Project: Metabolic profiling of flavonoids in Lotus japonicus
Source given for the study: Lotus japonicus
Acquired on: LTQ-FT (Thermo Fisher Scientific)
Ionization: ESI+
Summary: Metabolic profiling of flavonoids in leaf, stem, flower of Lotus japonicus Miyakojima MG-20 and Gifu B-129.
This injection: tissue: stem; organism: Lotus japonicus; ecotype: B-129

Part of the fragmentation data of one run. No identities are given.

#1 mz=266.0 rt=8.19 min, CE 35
{"msms": [[249.1, 999]]}

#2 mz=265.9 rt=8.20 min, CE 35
{"msms": [[249.1, 999]]}

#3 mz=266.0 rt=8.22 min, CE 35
{"msms": [[249.1, 999]]}

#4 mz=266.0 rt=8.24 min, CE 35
{"msms": [[249.1, 999]]}

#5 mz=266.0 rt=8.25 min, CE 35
{"msms": [[249.0, 999]]}

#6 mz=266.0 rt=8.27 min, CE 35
{"msms": [[249.1, 999]]}

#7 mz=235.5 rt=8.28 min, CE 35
{"msms": [[194.9, 43], [87.1, 50], [86.0, 999]]}

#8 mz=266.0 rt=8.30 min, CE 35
{"msms": [[249.0, 999]]}

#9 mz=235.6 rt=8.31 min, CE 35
{"msms": [[87.1, 60], [86.0, 999]]}

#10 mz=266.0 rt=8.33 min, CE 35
{"msms": [[249.0, 999]]}

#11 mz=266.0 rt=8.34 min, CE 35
{"msms": [[249.1, 999]]}

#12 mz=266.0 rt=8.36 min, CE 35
{"msms": [[249.1, 999]]}

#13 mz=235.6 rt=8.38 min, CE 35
{"msms": [[87.0, 44], [86.0, 999]]}

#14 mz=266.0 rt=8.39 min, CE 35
{"msms": [[249.0, 999]]}

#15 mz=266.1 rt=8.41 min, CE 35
{"msms": [[249.0, 999]]}

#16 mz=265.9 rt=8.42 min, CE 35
{"msms": [[249.1, 999]]}

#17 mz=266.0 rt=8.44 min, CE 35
{"msms": [[249.0, 999]]}

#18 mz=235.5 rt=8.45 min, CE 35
{"msms": [[87.1, 58], [86.0, 999]]}

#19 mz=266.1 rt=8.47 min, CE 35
{"msms": [[249.1, 999]]}

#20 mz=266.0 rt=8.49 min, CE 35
{"msms": [[249.1, 999]]}

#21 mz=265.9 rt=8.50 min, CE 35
{"msms": [[249.1, 999]]}

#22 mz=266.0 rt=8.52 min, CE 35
{"msms": [[249.1, 999]]}

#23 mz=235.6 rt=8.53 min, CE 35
{"msms": [[87.0, 59], [86.0, 999]]}

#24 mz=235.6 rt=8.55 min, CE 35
{"msms": [[87.2, 56], [86.1, 999]]}

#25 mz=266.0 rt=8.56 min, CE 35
{"msms": [[249.1, 999]]}

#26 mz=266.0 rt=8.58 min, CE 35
{"msms": [[249.1, 999]]}

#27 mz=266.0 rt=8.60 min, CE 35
{"msms": [[249.0, 999]]}

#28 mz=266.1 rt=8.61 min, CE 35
{"msms": [[249.1, 999]]}

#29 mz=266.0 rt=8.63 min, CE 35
{"msms": [[249.1, 999]]}

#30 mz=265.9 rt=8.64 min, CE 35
{"msms": [[249.0, 999]]}

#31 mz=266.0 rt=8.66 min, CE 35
{"msms": [[249.2, 999]]}

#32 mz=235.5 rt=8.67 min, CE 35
{"msms": [[87.1, 58], [86.0, 999]]}

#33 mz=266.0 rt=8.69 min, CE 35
{"msms": [[249.1, 999]]}

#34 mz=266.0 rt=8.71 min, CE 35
{"msms": [[249.0, 999]]}

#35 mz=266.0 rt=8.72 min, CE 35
{"msms": [[249.1, 999]]}

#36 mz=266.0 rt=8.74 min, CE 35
{"msms": [[249.1, 999]]}

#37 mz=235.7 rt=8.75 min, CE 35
{"msms": [[87.1, 65], [86.0, 999]]}

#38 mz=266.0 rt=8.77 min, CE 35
{"msms": [[249.1, 999]]}

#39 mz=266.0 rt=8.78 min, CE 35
{"msms": [[249.1, 999]]}

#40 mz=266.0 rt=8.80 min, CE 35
{"msms": [[249.0, 999]]}
